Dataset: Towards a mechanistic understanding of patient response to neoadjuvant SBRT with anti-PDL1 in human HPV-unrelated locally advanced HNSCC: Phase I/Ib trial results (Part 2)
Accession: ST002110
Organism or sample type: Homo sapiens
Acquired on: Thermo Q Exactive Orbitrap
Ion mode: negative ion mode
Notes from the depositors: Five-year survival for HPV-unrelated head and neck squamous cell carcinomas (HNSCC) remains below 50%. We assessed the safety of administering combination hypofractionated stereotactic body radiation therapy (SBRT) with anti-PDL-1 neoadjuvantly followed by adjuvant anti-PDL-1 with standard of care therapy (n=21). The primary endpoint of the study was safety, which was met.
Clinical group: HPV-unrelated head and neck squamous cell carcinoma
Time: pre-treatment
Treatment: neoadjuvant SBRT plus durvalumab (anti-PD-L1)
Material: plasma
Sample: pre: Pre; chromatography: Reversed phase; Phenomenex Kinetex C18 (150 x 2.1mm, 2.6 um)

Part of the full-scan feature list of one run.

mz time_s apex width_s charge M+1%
506.873 47 2.3e4 2 - -
334.916 47 2.2e4 2 - -
224.952 47 2.2e4 2 - -
244.897 47 2.0e4 3 - -
400.889 47 1.9e4 2 - -
468.876 47 1.8e4 2 - -
426.898 47 1.6e4 2 - -
428.857 47 1.5e4 2 - -
302.911 48 1.3e5 3 - -
300.953 48 1.2e5 3 - -
248.939 48 9.3e4 4 - -
316.927 48 7.8e4 3 - -
326.930 48 7.7e4 2 - -
276.908 48 6.5e4 3 - -
168.951 48 5.1e4 5 - -
342.904 48 5.1e4 2 - -
187.097 48 4.8e4 3 - -
318.885 48 4.7e4 2 - -
182.967 48 4.6e4 4 - -
270.900 48 4.4e4 3 - -
250.898 48 4.3e4 3 - -
142.948 48 4.1e4 4 - -
292.882 48 4.0e4 2 - -
340.945 48 4.0e4 3 - -
344.895 48 3.6e4 3 - -
210.918 48 3.4e4 3 - -
360.869 48 3.4e4 2 - -
232.944 48 3.2e4 5 - -
394.917 48 3.2e4 2 - -
182.031 48 3.1e4 9 - -
356.919 48 3.0e4 3 - -
408.933 48 3.0e4 2 - -
410.891 48 3.0e4 2 - -
392.902 48 2.8e4 2 - -
386.873 48 2.8e4 2 - -
332.901 48 2.6e4 3 - -
424.907 48 2.4e4 2 - -
374.885 48 2.3e4 2 - -
290.924 48 2.3e4 3 - -
358.878 48 2.2e4 2 - -
338.888 48 2.0e4 3 - -
226.892 48 2.0e4 3 - -
88.976 48 1.9e4 4 - -
148.979 48 1.9e4 2 - -
345.000 48 1.9e4 20 - -
278.904 48 1.8e4 3 - -
173.006 48 1.3e4 2 - -
258.942 48 1.5e5 3 - -
208.920 48 1.0e5 3 - -
274.916 48 9.9e4 3 - -
272.958 48 6.2e4 3 - -
186.938 48 5.3e4 5 - -
340.888 48 5.1e4 2 - -
324.914 48 5.1e4 3 - -
248.913 48 5.0e4 3 - -
224.895 48 4.8e4 3 - -
230.947 48 4.3e4 3 - -
288.932 48 3.8e4 3 - -
264.887 48 2.8e4 3 - -
408.875 48 2.7e4 2 - -
290.890 48 2.7e4 3 - -
222.902 48 2.4e4 5 - -
330.859 48 2.1e4 2 - -
316.900 48 2.0e4 3 - -
380.881 48 2.0e4 2 - -
354.904 48 1.9e4 3 - -
176.983 48 1.9e4 13 - -
338.930 48 1.6e4 3 - -
202.912 48 1.5e4 5 - -
246.921 48 1.2e4 2 - -
206.928 48 1.4e5 4 - -
272.901 48 8.1e4 4 - -
256.927 48 7.2e4 4 - -
94.924 48 5.7e4 8 - -
162.967 48 4.5e4 26 - -
220.944 48 4.4e4 7 - -
296.919 48 3.9e4 3 - -
312.893 48 3.3e4 3 - -
222.936 48 2.9e4 7 - -
226.931 48 2.8e4 4 - -
288.875 48 2.3e4 3 - -
144.953 48 2.2e4 6 - -
198.892 48 2.1e4 6 - -
156.924 48 2.0e4 12 - -
197.004 48 2.0e4 4 - -
238.910 48 1.8e4 6 - -
240.947 48 1.5e4 6 - -
378.865 48 1.5e4 2 - -
216.902 48 1.4e4 6 - -
176.974 48 1.2e4 3 - -
158.969 48 1.1e4 6 - -
224.933 48 1.0e4 4 - -
185.090 48 9.5e3 2 - -
304.861 48 9.3e3 2 - -
92.927 49 9.5e4 6 - -
100.963 49 7.2e4 11 - -
118.950 49 6.8e4 7 - -
74.960 49 6.6e4 12 - -
150.961 49 3.9e4 7 - -
144.974 49 3.7e4 4 - -
166.935 49 3.7e4 7 - -
129.016 49 3.4e4 7 - -
76.957 49 2.8e4 12 - -
180.951 49 2.3e4 10 - -
115.000 49 1.9e4 7 - -
200.889 49 1.8e4 6 - -
156.964 49 1.7e4 10 - -
160.948 49 1.5e4 7 - -
124.982 49 1.1e4 4 - -
98.972 49 1.1e4 7 - -
100.984 49 1.3e5 11 - -
188.938 49 9.1e4 6 - -
310.878 49 4.1e4 4 - -
262.872 49 3.7e4 5 - -
294.904 49 3.1e4 4 - -
246.898 49 3.1e4 5 - -
286.916 49 2.5e4 5 - -
350.870 49 2.4e4 4 - -
286.890 49 2.4e4 5 - -
164.977 49 2.3e4 10 - -
416.842 49 1.8e4 3 - -
326.851 49 1.8e4 4 - -
134.924 49 1.6e4 9 - -
368.835 49 1.5e4 4 - -
278.846 49 1.5e4 6 - -
176.909 49 1.5e4 10 - -
264.869 49 1.5e4 6 - -
248.895 49 1.1e4 4 - -
366.844 49 1.1e4 3 - -
328.867 49 1.0e4 2 - -
352.862 49 9.9e3 3 - -
318.838 49 9.6e3 4 - -
236.892 49 8.3e3 4 - -
284.898 49 7.9e3 3 - -
228.931 50 1.1e5 5 - -
178.933 50 9.8e4 6 - -
180.925 50 9.8e4 7 - -
244.905 50 9.6e4 5 - -
204.913 50 9.0e4 6 - -
204.970 50 8.7e4 7 - -
196.899 50 5.7e4 7 - -
154.927 50 5.5e4 12 - -
182.922 50 4.1e4 5 - -
220.887 50 4.1e4 11 - -
220.918 50 3.2e4 5 - -
166.956 50 3.1e4 10 - -
270.942 50 2.9e4 5 - -
260.880 50 2.9e4 5 - -
268.924 50 2.8e4 4 - -
224.915 50 2.8e4 5 - -
302.864 50 2.6e4 4 - -
216.928 50 2.6e4 11 - -
198.897 50 2.5e4 5 - -
334.896 50 2.1e4 4 - -
238.884 50 1.7e4 5 - -
174.917 50 1.5e4 8 - -
262.929 50 1.5e4 5 - -
192.949 50 1.4e4 3 - -
280.882 50 1.3e4 4 - -
222.915 50 1.3e4 6 - -
326.909 50 1.3e4 6 - -
214.866 50 1.3e4 6 - -
198.936 50 1.2e4 6 - -
302.890 50 1.1e4 4 - -
212.873 50 1.1e4 5 - -
254.858 50 1.1e4 3 - -
346.854 50 1.1e4 2 - -
140.932 50 1.0e4 9 - -
264.907 50 9.9e3 4 - -
156.954 50 9.9e3 2 - -
143.914 50 9.7e3 13 - -
207.945 50 8.6e3 13 - -
108.900 50 7.1e3 7 - -
182.988 50 3.2e4 11 - -
240.889 50 2.4e4 6 - -
168.972 50 2.3e4 8 - -
288.896 50 1.1e4 6 - -
348.070 51 2.4e4 3 - -
136.961 51 2.2e4 11 - -
184.967 51 1.7e4 9 - -
327.091 51 1.5e4 3 - -
122.966 51 6.7e4 10 - -
116.958 51 5.2e4 11 - -
148.043 51 4.7e4 2 - -
158.943 51 3.5e4 10 - -
182.930 51 2.9e4 10 - -
138.940 51 2.2e4 10 - -
156.907 51 1.1e4 10 - -
168.077 51 1.0e4 4 - -
385.957 51 1.0e4 11 - -
176.935 52 7.9e3 16 - -
202.048 52 8.3e4 2 - -
248.054 52 5.7e4 2 - -
238.025 52 2.1e4 2 - -
218.022 52 1.8e4 2 - -
262.069 52 1.8e4 2 - -
181.050 52 1.4e4 2 - -
151.025 52 1.1e4 2 - -
170.079 53 7.5e4 2 - -
212.090 53 4.0e4 2 - -
